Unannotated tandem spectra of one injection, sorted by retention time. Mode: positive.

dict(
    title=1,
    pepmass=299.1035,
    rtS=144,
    mz=[81.0319,97.0154,108.0309,111.0271,114.0450,119.0867,128.0511,136.0511,139.0397,141.0607,175.1155,177.0623,184.0528,237.9903],
    intensity=[148,144,148,150,173,150,146,999,178,150,146,155,166,153]
)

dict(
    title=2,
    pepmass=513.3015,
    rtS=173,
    mz=[203.0931,211.1817,213.1176,225.0612,239.1716,257.1188,258.1056,268.1610,283.1106,367.2332,397.2065,414.2375,511.1987,513.3005],
    intensity=[317,296,329,332,454,317,302,335,484,423,320,308,420,999]
)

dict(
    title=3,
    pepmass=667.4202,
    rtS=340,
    mz=[277.2190,279.1875,319.1843,320.1839,329.1720,335.2186,336.2169,345.2018,346.2041,359.2111,363.2090,365.2208,375.2101,376.2049],
    intensity=[154,181,215,144,232,119,133,999,203,125,250,107,222,135]
)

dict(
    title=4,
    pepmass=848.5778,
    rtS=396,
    mz=[104.0948,445.2690,445.3217,446.2717,504.3431,505.3472,505.3987,506.3497],
    intensity=[117,307,32,86,999,367,32,50]
)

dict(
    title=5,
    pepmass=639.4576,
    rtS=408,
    mz=[131.0721,185.0898,319.2189,320.2231,341.2063,341.2625,342.2022,343.2220,344.2250,345.2378,347.2200,351.2448,611.3132,637.3639],
    intensity=[107,122,964,404,276,114,141,999,222,147,176,110,107,128]
)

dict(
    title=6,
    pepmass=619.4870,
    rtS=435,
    mz=[137.0517,149.0472,166.0542,200.0048,320.2278,321.2356,321.3124,322.2385,333.2021,333.2384,505.3065,505.4216,527.2580,617.3542],
    intensity=[149,164,140,142,142,999,144,144,183,172,138,144,144,138]
)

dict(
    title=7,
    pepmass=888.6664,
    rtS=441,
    mz=[87.0438,104.0963,157.0822,379.2878,452.3092,473.2971,474.2999,477.4055,532.3735,533.3779,534.3795,541.3373,543.2723,759.9599],
    intensity=[49,97,45,43,49,158,52,44,999,301,62,45,44,46]
)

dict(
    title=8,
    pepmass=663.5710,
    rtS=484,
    mz=[114.8851,185.1195,196.0885,207.1298,229.9054,309.1802,345.2085,345.2701,346.7603,347.2693,349.2693,351.2243,648.4775,663.5706],
    intensity=[86,80,80,104,79,80,150,86,83,102,95,178,97,999]
)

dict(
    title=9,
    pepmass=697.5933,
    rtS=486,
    mz=[118.0778,147.0759,169.0936,326.4047,338.1082,339.2830,340.2845,342.3248,380.2850,381.2959,382.3002,382.3509,383.2976,559.4498],
    intensity=[56,56,66,60,57,999,124,65,67,749,148,79,141,63]
)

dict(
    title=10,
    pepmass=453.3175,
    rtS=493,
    mz=[105.0559,151.0956,163.1645,171.1126,175.0654,179.8880,193.1530,231.0930,281.1819,354.2107,372.2968,413.2924,451.3131,453.3158],
    intensity=[320,133,136,164,201,141,126,130,153,131,130,250,143,999]
)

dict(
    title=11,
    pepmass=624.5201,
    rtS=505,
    mz=[85.0149,95.0728,121.0910,123.0746,124.1112,129.0609,178.1140,207.1652,210.0440,247.0575,251.1205,288.7253,561.4125,624.5163],
    intensity=[234,145,145,168,182,161,161,223,159,179,154,177,148,999]
)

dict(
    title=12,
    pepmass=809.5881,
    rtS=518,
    mz=[170.0201,184.0654,185.0736,365.2628,366.2699,371.2994,387.2391,450.8382,467.3113,467.3747,468.3136,469.3187,471.3190,751.5172],
    intensity=[54,286,58,237,43,40,128,40,999,51,308,66,48,53]
)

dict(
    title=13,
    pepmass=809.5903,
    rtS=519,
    mz=[140.0637,147.0977,184.0650,185.0719,264.0573,308.8135,349.2711,364.2290,365.1401,455.2441,467.3133,468.3112,523.4047,664.1375],
    intensity=[110,127,999,107,105,112,105,108,133,210,151,120,118,115]
)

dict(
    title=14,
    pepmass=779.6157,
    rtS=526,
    mz=[184.0672,185.0723,233.1666,240.0065,262.2634,365.3041,379.2803,380.2864,381.2865,401.3214,459.3508,495.3557,519.4921,777.5411],
    intensity=[861,168,161,168,161,436,999,436,324,186,173,173,199,171]
)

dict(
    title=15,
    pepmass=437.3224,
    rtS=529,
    mz=[123.1054,139.0255,147.0710,167.0807,173.0824,184.9433,213.1699,321.1252,325.2923,363.1708,379.8446,435.2783,435.3073,437.3234],
    intensity=[314,371,364,402,346,327,302,333,333,302,421,308,308,999]
)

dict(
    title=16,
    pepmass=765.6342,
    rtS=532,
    mz=[184.0657,367.3164,368.3184,369.3206,374.7516,393.2938,394.2963,421.3067,423.3032,424.2752,437.3272,453.2353,502.4077,519.3777],
    intensity=[285,999,224,106,43,100,69,105,95,40,60,40,44,43]
)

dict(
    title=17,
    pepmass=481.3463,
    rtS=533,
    mz=[104.1009,125.1164,128.9795,138.0497,149.0837,175.0679,175.1015,184.9463,210.1187,227.1391,275.0881,419.3106,479.3235,481.3482],
    intensity=[127,127,133,116,181,114,145,112,116,174,111,132,133,999]
)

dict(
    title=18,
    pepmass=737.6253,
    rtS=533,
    mz=[364.8198,365.3029,367.3156,368.3204,393.2957,394.2980,395.3023,735.4601],
    intensity=[36,37,340,154,999,240,71,37]
)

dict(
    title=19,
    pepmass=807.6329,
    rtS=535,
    mz=[143.9751,184.0667,362.0432,393.2951,394.2990,395.2981,415.2769,433.2669,434.2689,437.3220,438.3250,438.3845,439.3279,747.5099],
    intensity=[52,186,51,596,204,129,81,152,74,999,272,52,77,54]
)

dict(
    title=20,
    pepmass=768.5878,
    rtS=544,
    mz=[184.0652,185.0725,254.8151,256.8159,296.1428,319.0413,414.2787,421.3570,428.7668,455.2613,488.6572,490.6549,591.4924,604.5759],
    intensity=[999,134,128,145,100,100,122,105,103,94,125,108,94,98]
)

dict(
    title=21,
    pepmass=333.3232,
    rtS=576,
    mz=[100.0147,105.0186,125.9205,135.0878,149.0503,149.0991,150.1107,170.7912,207.1756,235.2118,236.2150,248.2262,265.1143,333.3218],
    intensity=[109,261,108,133,157,158,119,112,116,618,135,165,117,999]
)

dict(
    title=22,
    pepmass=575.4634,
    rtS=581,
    mz=[121.0933,137.0520,139.0632,166.0879,236.0286,238.0946,270.1913,309.8169,343.1202,457.3460,501.4554,573.4512,573.5086,575.4657],
    intensity=[157,168,173,176,162,187,165,179,162,162,168,539,179,999]
)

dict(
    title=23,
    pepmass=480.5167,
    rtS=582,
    mz=[82.9293,124.9321,140.0590,176.1087,192.1143,198.8543,213.0164,214.2484,217.1241,221.0927,228.2248,256.2593,337.1013,480.5148],
    intensity=[130,118,140,124,118,154,146,124,116,138,168,175,199,999]
)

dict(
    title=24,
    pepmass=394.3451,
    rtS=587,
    mz=[80.9389,83.0470,133.0942,134.0879,135.0927,149.0136,173.1481,175.1050,184.8791,221.1292,238.0394,269.1902,322.2448,394.3443],
    intensity=[136,136,138,320,124,132,130,136,182,144,124,126,235,999]
)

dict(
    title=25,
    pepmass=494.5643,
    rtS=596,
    mz=[155.0705,227.1378,240.2712,242.2721,270.8680,284.8003,286.1404,309.0964,353.4256,363.1787,389.7691,400.8035,467.3950,494.5620],
    intensity=[120,117,126,109,113,117,119,107,117,109,105,137,139,999]
)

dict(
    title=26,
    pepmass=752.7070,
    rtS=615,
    mz=[254.8207,256.8208,374.7348,376.7262,427.7486,428.6983,430.6955,432.6916,434.6942,483.6916,485.6958,486.6531,488.6543,489.6904],
    intensity=[184,208,179,142,167,176,675,999,162,135,306,184,253,140]
)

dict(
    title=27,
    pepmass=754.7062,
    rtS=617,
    mz=[184.0620,258.8183,376.7297,429.7308,430.6962,432.6933,434.6931,436.6847,483.6910,485.7017,486.6578,488.6505,489.6978,490.6517],
    intensity=[200,207,209,193,588,804,302,275,195,277,357,999,204,524]
)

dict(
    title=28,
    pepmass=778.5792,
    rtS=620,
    mz=[173.1458,254.8175,256.8139,258.8044,270.7986,286.2405,372.7315,374.7313,401.7563,430.6945,432.6853,434.6866,668.5174,778.5731],
    intensity=[151,218,148,194,118,125,149,233,137,192,166,136,124,999]
)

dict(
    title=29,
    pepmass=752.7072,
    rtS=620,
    mz=[276.2620,294.2734,300.2841,372.7347,374.7349,376.7311,396.3440,430.6947,432.6920,434.6862,436.6838,486.6625,488.6523,490.6558],
    intensity=[503,215,187,412,235,227,280,439,999,244,189,195,600,206]
)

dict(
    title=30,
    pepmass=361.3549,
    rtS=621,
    mz=[109.0665,124.1022,132.0707,135.0830,136.0843,150.1037,163.1163,177.9361,235.2122,248.2172,249.2246,263.2424,276.2698,361.3557],
    intensity=[117,113,117,108,251,129,115,120,377,115,207,398,108,999]
)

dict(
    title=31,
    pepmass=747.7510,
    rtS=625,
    mz=[254.8104,367.7867,370.7377,371.7729,372.7366,374.7297,376.7283,425.7386,427.7332,428.6962,429.7337,430.6952,480.7383,633.5085],
    intensity=[201,306,327,295,739,315,469,512,448,652,226,999,270,210]
)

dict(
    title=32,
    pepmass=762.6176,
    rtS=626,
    mz=[254.8191,256.8162,256.8395,312.7794,372.7347,374.7434,430.6891,432.6917,490.6515,492.6504,546.6099,548.6115,550.6066,552.6170],
    intensity=[285,275,243,246,246,264,370,389,365,608,489,999,579,246]
)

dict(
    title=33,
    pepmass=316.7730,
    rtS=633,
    mz=[80.9350,82.9290,107.9521,124.0798,126.0028,136.0758,149.0508,190.1239,213.1153,256.1176,261.1250,269.2567,278.1377,315.1467],
    intensity=[603,500,482,474,577,491,560,577,560,999,560,620,517,956]
)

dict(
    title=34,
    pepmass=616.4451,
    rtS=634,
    mz=[82.9727,131.0766,135.1108,263.1477,295.8965,417.1807,545.3593,550.0720,558.4854,559.4888,559.5591,560.4932,566.8326,597.4635],
    intensity=[124,134,117,124,132,124,121,130,999,467,132,165,128,122]
)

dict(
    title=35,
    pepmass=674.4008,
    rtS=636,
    mz=[117.0817,205.0435,224.0591,259.2463,263.0595,472.2071,481.3788,497.2966,558.4873,558.5377,559.4951,559.5583,560.4772,615.5762],
    intensity=[119,117,135,131,113,123,133,115,999,131,348,123,183,121]
)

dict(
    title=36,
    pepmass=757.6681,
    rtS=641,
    mz=[254.8194,256.8155,374.7343,430.6934,432.6933,434.6909,436.6908,486.6606,488.6530,490.6559,492.6553,494.6522,546.6100,548.6139],
    intensity=[232,253,165,434,373,537,322,193,943,999,498,206,390,260]
)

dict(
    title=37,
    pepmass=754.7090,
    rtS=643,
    mz=[258.8133,372.7361,374.7292,429.7325,430.6973,432.6911,434.6896,485.6948,486.6595,487.6896,488.6556,490.6513,541.6622,544.6220],
    intensity=[319,199,469,214,838,926,898,350,717,267,999,593,199,305]
)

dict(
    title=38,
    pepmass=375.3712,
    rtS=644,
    mz=[135.0834,137.0960,235.2165,247.2093,249.2295,250.2276,262.2332,263.2426,264.2442,275.2426,275.2729,277.2639,360.3408,375.3722],
    intensity=[139,73,74,81,395,155,81,290,135,89,80,71,78,999]
)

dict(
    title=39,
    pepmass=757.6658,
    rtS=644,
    mz=[254.8177,256.8158,374.7310,428.7024,430.6947,432.6955,434.6905,486.6542,488.6542,489.6870,490.6501,544.6148,546.6105,548.6095],
    intensity=[235,247,413,311,490,317,417,319,824,269,999,343,345,297]
)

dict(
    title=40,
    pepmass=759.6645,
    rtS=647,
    mz=[254.8236,372.7384,374.7296,430.6953,432.6912,434.6890,438.6843,488.6555,490.6533,492.6519,494.6560,546.6191,548.6130,550.6084],
    intensity=[227,402,290,265,352,411,185,477,999,542,267,509,426,272]
)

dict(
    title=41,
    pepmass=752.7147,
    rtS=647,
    mz=[372.7378,374.7327,376.7293,428.6969,430.6991,431.7330,432.6924,434.6932,482.7292,483.7028,485.6956,486.6602,487.6927,488.6572],
    intensity=[265,183,216,231,540,125,999,311,165,168,398,243,223,630]
)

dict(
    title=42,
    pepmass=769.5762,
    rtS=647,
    mz=[254.8199,256.8166,258.8127,259.2423,276.2647,372.7338,374.7364,430.6913,432.6949,434.6866,450.6685,488.6567,490.6570,550.6114],
    intensity=[363,333,252,270,321,377,296,351,999,342,261,338,486,386]
)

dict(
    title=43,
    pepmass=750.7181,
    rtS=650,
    mz=[254.8208,372.7365,374.7350,376.7275,425.7435,427.7376,428.6975,430.6945,432.6934,434.6886,483.7003,485.6981,488.6566,572.5073],
    intensity=[240,864,563,336,246,246,377,999,757,247,436,434,242,259]
)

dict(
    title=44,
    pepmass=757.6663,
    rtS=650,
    mz=[254.8245,256.8174,374.7344,428.6975,430.6940,432.6922,434.6856,436.6826,486.6579,488.6530,490.6504,544.6193,546.6117,548.6114],
    intensity=[141,143,285,177,267,507,328,143,153,549,999,241,285,146]
)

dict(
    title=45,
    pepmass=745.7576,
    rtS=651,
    mz=[258.8153,367.7807,369.7751,370.7408,372.7360,374.7331,422.7835,425.7361,427.7404,428.7019,430.6997,478.7412,480.7444,481.7075],
    intensity=[312,613,557,477,999,550,452,550,335,319,445,463,319,280]
)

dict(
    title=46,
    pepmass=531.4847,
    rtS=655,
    mz=[122.0863,167.2119,183.0669,187.1048,190.0340,279.1655,281.1553,355.1505,377.3076,385.1635,398.1295,414.2910,529.3824,531.4838],
    intensity=[128,164,153,125,137,139,125,146,128,155,125,128,329,999]
)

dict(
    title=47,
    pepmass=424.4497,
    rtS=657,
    mz=[82.9329,107.9585,133.0574,172.1596,193.9010,200.1918,202.0571,206.8838,219.1645,263.1161,298.3122,339.0887,403.1748,424.4474],
    intensity=[128,107,115,115,104,358,109,104,120,115,104,109,117,999]
)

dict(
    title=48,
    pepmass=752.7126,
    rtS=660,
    mz=[258.8189,372.7333,374.7325,376.7328,427.7365,428.6996,430.6946,432.6944,434.6884,485.6918,486.6600,487.6937,488.6538,490.6540],
    intensity=[213,464,312,205,210,294,999,680,413,383,378,280,710,422]
)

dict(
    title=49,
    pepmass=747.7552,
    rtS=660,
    mz=[254.8173,256.8201,369.7761,370.7408,372.7373,374.7303,374.7766,423.7499,425.7444,428.6982,429.7309,430.6966,432.6932,485.6927],
    intensity=[216,178,464,293,999,453,199,237,393,426,226,607,300,289]
)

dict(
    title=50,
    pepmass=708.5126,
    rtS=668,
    mz=[233.0274,258.8143,301.8044,417.9898,495.2690,496.2685,497.2978,551.3301,552.3314,607.3923,608.3920,663.4524,664.4534,664.5785],
    intensity=[155,202,142,155,490,317,148,977,342,999,247,803,319,159]
)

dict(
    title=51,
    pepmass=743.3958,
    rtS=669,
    mz=[83.0435,314.7753,367.7807,369.7790,370.7375,372.7390,374.7340,422.7785,423.7379,425.7440,427.7400,478.7409,685.4362,686.4385],
    intensity=[304,706,999,600,619,849,307,448,397,529,227,229,468,399]
)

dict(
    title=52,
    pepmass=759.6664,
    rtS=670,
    mz=[97.0637,254.8153,256.8132,260.8102,372.7371,374.7390,432.6931,434.6899,436.6870,488.6610,490.6537,544.6224,546.6170,548.6124],
    intensity=[500,461,473,335,414,452,876,591,306,409,999,411,588,799]
)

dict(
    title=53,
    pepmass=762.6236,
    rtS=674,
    mz=[101.0590,196.8609,256.8127,258.8130,388.7175,428.7011,430.6912,432.6925,434.6917,488.6568,490.6508,546.6131,548.6096,550.6070],
    intensity=[186,229,224,187,220,235,270,305,204,392,514,308,999,385]
)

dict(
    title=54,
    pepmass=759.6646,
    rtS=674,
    mz=[256.8150,314.7779,370.7410,372.7338,374.7209,428.6999,430.6970,432.6922,434.6885,488.6538,490.6520,544.6232,546.6129,548.6134],
    intensity=[661,405,302,341,284,320,870,924,519,725,986,361,999,723]
)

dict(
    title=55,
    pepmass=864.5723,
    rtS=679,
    mz=[103.0680,205.1380,255.0488,256.8170,374.7307,430.6933,474.6783,488.6616,592.5722,598.6152,806.6141,806.7050,807.6203,808.6202],
    intensity=[161,153,142,282,172,248,144,235,155,159,999,176,742,225]
)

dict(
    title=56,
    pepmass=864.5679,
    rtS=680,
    mz=[233.0240,364.9004,428.6897,436.6730,490.6690,542.6458,546.5991,550.5915,588.5781,592.5757,602.7665,806.6124,807.6144,808.6160],
    intensity=[82,85,113,113,74,107,76,92,94,80,92,999,503,92]
)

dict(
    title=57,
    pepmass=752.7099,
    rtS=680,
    mz=[254.8188,256.8136,372.7397,374.7342,376.7287,428.6973,430.6957,432.6913,434.6866,436.6877,483.6964,486.6572,488.6561,490.6520],
    intensity=[229,126,345,240,185,286,999,378,343,196,194,360,401,254]
)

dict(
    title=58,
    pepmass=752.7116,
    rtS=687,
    mz=[254.8198,256.8175,314.7785,370.7521,372.7377,376.7284,430.6978,432.6932,434.6922,485.6971,486.6584,487.6961,488.6543,490.6503],
    intensity=[155,284,155,273,531,224,939,999,307,164,553,298,636,220]
)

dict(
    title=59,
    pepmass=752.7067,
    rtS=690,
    mz=[254.8200,258.8121,372.7361,374.7313,376.7316,427.7344,428.7002,430.6951,432.6910,434.6881,485.6978,486.6580,488.6529,490.6503],
    intensity=[387,317,276,461,355,209,299,899,999,393,209,460,519,423]
)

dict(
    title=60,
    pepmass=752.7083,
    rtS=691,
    mz=[372.7378,374.7295,376.7287,427.7324,428.6955,429.7290,430.6951,432.6887,434.6852,483.7033,486.6517,488.6569,490.6516,538.7079],
    intensity=[271,386,371,255,589,276,999,817,572,348,375,765,361,238]
)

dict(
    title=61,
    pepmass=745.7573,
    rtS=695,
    mz=[316.7727,367.7818,369.7839,370.7404,372.7383,374.7336,393.2357,422.7836,424.7797,425.7413,427.7357,428.7035,429.7371,478.7509],
    intensity=[225,219,494,242,999,420,215,372,248,354,420,385,265,221]
)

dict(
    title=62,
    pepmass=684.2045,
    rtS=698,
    mz=[225.0385,239.0898,240.0911,299.0625,339.2852,355.0697,356.0687,357.0647,359.0293,360.0284,429.0866,430.0891,431.0874,684.2056],
    intensity=[251,566,279,279,228,651,469,307,999,261,497,492,246,241]
)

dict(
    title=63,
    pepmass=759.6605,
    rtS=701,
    mz=[254.8176,312.7758,372.7381,374.7304,376.7250,428.7050,430.6951,432.6956,434.6904,486.6564,488.6546,544.6161,546.6118,548.6105],
    intensity=[226,195,264,243,193,359,294,253,417,239,702,419,615,999]
)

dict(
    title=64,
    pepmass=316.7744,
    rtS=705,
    mz=[82.9295,140.8976,150.1171,165.2151,190.0063,198.8550,212.0480,214.1083,218.1032,225.2032,258.1208,274.1657,278.1696,315.1772],
    intensity=[519,503,404,488,480,480,404,381,404,488,595,473,412,999]
)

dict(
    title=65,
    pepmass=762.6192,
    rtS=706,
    mz=[254.8205,256.8159,372.7390,428.6996,430.6931,432.6941,434.6908,486.6665,488.6622,546.6140,548.6080,550.6044,552.6003,604.5651],
    intensity=[301,331,207,223,313,490,338,342,217,406,999,445,303,276]
)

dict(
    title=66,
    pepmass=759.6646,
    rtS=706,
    mz=[254.8168,256.8156,428.6946,430.6935,432.6939,434.6902,436.6874,486.6574,488.6563,490.6528,546.6146,548.6104,550.6079,602.5865],
    intensity=[204,314,245,746,467,197,243,199,861,999,500,664,201,212]
)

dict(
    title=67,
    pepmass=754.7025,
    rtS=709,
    mz=[87.0325,254.8230,256.8171,372.7383,376.7286,428.7000,430.6944,432.6897,434.6909,436.6882,483.6979,486.6552,488.6523,489.6953],
    intensity=[162,194,340,259,306,276,480,586,555,341,172,231,999,272]
)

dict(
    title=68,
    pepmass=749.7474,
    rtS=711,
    mz=[254.8179,256.8153,370.7363,372.7345,374.7340,376.7307,427.7399,428.6993,429.7398,430.6962,432.6945,483.7017,485.6945,486.6593],
    intensity=[276,229,249,616,999,229,576,557,247,843,915,213,251,507]
)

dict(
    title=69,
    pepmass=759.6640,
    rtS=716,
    mz=[254.8202,256.8148,370.7410,372.7445,430.6953,432.6935,434.6960,436.6897,488.6602,490.6513,544.6105,546.6107,548.6108,550.6049],
    intensity=[296,503,412,293,489,433,259,440,608,999,254,557,939,382]
)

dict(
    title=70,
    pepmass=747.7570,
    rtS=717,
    mz=[258.8081,314.7761,370.7362,372.7365,374.7354,376.7303,425.7400,427.7376,428.6968,430.6987,432.6932,480.7392,481.7027,483.6989],
    intensity=[246,273,310,999,518,248,583,345,379,645,347,281,283,258]
)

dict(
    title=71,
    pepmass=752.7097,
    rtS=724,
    mz=[254.8210,258.8148,372.7339,374.7293,376.7259,428.6953,429.7293,430.6960,432.6916,434.6911,483.6979,486.6612,488.6538,490.6503],
    intensity=[403,214,250,242,287,399,259,591,999,336,239,444,503,380]
)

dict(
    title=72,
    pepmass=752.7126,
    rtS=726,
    mz=[256.8124,372.7378,374.7306,376.7326,427.7362,428.6968,429.7314,430.6957,431.7307,432.6928,483.7019,486.6577,487.6969,488.6547],
    intensity=[427,329,396,213,203,346,234,962,191,999,203,439,369,632]
)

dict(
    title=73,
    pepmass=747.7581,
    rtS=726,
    mz=[200.8495,254.8215,370.7433,372.7358,374.7344,376.7357,423.7442,425.7445,427.7361,428.7001,430.6945,432.6932,480.7412,485.7102],
    intensity=[189,285,681,654,999,260,311,343,320,599,647,295,244,196]
)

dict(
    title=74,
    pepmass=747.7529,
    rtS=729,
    mz=[256.8106,258.8087,369.7792,370.7390,372.7350,374.7336,376.7280,423.7375,425.7401,427.7331,428.6997,430.6934,432.6923,482.7400],
    intensity=[525,264,292,389,590,999,575,255,260,370,517,500,281,277]
)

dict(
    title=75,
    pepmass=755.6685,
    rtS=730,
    mz=[198.8645,254.8185,256.8156,374.7283,428.6902,430.6960,432.6901,434.6926,486.6570,487.6844,488.6548,490.6505,544.6142,546.6154],
    intensity=[163,212,260,167,225,417,321,189,369,158,682,999,249,166]
)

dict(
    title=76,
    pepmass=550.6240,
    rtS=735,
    mz=[52.9052,80.9334,138.8919,140.8923,190.0146,198.8549,200.8519,233.0300,281.2950,293.1227,298.3497,547.3410,548.2920,550.6274],
    intensity=[138,151,140,121,125,248,134,125,145,154,125,165,156,999]
)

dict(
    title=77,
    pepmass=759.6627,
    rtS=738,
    mz=[254.8196,256.8149,374.7353,430.6964,432.6929,434.6889,486.6526,488.6548,490.6516,492.6550,544.6146,546.6156,548.6097,550.6078],
    intensity=[225,275,203,412,556,397,410,368,999,469,244,759,538,341]
)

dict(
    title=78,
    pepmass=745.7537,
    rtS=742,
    mz=[312.7776,314.7691,316.7731,367.7803,369.7786,370.7378,372.7348,374.7323,425.7365,427.7366,428.6936,430.6959,480.7382,483.6935],
    intensity=[170,185,262,383,290,236,999,164,577,298,268,209,200,187]
)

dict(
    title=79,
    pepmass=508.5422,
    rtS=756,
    mz=[80.9368,138.8894,151.1026,161.0054,196.8588,256.2541,257.2525,257.2908,258.8116,296.3167,393.1623,397.2604,405.7285,508.5432],
    intensity=[101,110,94,89,131,158,91,113,89,118,93,91,89,999]
)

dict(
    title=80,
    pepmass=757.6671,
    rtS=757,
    mz=[254.8175,256.8136,312.7810,314.7731,372.7350,374.7302,430.6967,432.6944,434.6887,436.6847,488.6561,490.6527,546.6111,548.6161],
    intensity=[358,284,225,388,358,282,554,637,516,362,893,999,530,241]
)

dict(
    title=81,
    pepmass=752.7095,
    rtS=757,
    mz=[254.8188,256.8161,372.7367,374.7339,428.7024,429.7337,430.6960,430.7379,432.6918,434.6869,485.6943,486.6549,490.6504,544.6078],
    intensity=[266,276,320,220,394,442,802,235,999,442,207,482,212,341]
)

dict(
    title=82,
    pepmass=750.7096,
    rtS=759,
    mz=[198.8528,256.8130,372.7304,374.7316,376.7270,427.7323,428.6957,429.7335,430.6918,432.6922,434.6875,486.6544,488.6509,709.3766],
    intensity=[252,320,602,794,415,577,619,277,999,727,507,592,555,367]
)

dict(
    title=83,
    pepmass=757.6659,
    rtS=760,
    mz=[254.8210,256.8137,258.8109,372.7374,374.7304,428.6986,430.6921,432.6891,434.6944,436.6894,488.6548,490.6523,544.6120,546.6135],
    intensity=[484,291,271,295,432,259,302,545,445,276,762,999,256,263]
)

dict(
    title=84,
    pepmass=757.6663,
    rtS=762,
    mz=[254.8195,370.7398,372.7392,376.7340,430.6956,432.6911,434.6922,436.6871,487.6932,488.6535,490.6520,544.6141,546.6035,548.6085],
    intensity=[227,305,437,216,355,688,400,329,210,999,748,372,579,407]
)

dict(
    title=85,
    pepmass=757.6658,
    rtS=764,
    mz=[200.8519,254.8187,256.8199,372.7365,430.6955,432.6923,434.6935,485.6916,486.6522,487.6978,488.6532,490.6537,546.6105,548.6118],
    intensity=[150,181,208,224,296,222,291,210,208,150,782,999,784,167]
)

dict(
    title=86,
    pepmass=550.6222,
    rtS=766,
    mz=[140.8932,150.9977,162.9461,165.0720,196.8573,198.8557,204.9836,256.8168,298.3496,302.0350,323.1194,474.3304,517.2731,550.6243],
    intensity=[100,90,89,95,95,107,113,131,87,104,90,89,92,999]
)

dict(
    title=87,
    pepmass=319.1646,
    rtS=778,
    mz=[82.9322,115.0406,119.0714,161.0586,169.0677,187.0258,212.1004,213.1044,214.0997,215.0869,220.1927,233.1297,252.8495,319.1620],
    intensity=[125,105,133,100,102,105,193,275,115,113,128,103,120,999]
)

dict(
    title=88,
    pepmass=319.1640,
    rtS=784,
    mz=[213.1058,214.1075,230.1555,236.1016,237.1072,237.1660,238.1067,261.1086,263.1080,265.1207,278.1349,303.1199,317.1443,319.1629],
    intensity=[507,79,82,167,134,82,170,164,114,89,206,85,79,999]
)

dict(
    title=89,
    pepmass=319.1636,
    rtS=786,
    mz=[107.0493,110.0590,176.0742,198.0948,199.2492,212.0942,213.1061,214.8651,219.1347,237.1064,261.1089,277.8645,278.1367,319.1631],
    intensity=[115,79,72,76,72,131,238,71,78,179,81,73,204,999]
)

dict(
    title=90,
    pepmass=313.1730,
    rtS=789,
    mz=[89.9841,109.0373,124.0789,130.0542,148.0812,149.0497,172.0807,173.0640,173.0885,189.1088,212.1146,230.1335,231.1401,271.1482],
    intensity=[116,116,114,111,145,114,343,113,118,118,132,999,184,114]
)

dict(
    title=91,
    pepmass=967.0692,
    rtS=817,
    mz=[125.0198,137.0541,169.0755,205.0919,337.1014,441.1372,497.5716,742.5787,744.5084,801.7277,812.6191,922.0049,923.0089,960.8929],
    intensity=[127,113,140,108,119,129,104,119,117,115,117,999,271,119]
)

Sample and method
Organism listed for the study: Porites
Mass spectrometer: maXis
Method: maXis QTOF
Title: Coral Interface Metabolomics
Tags: Coral
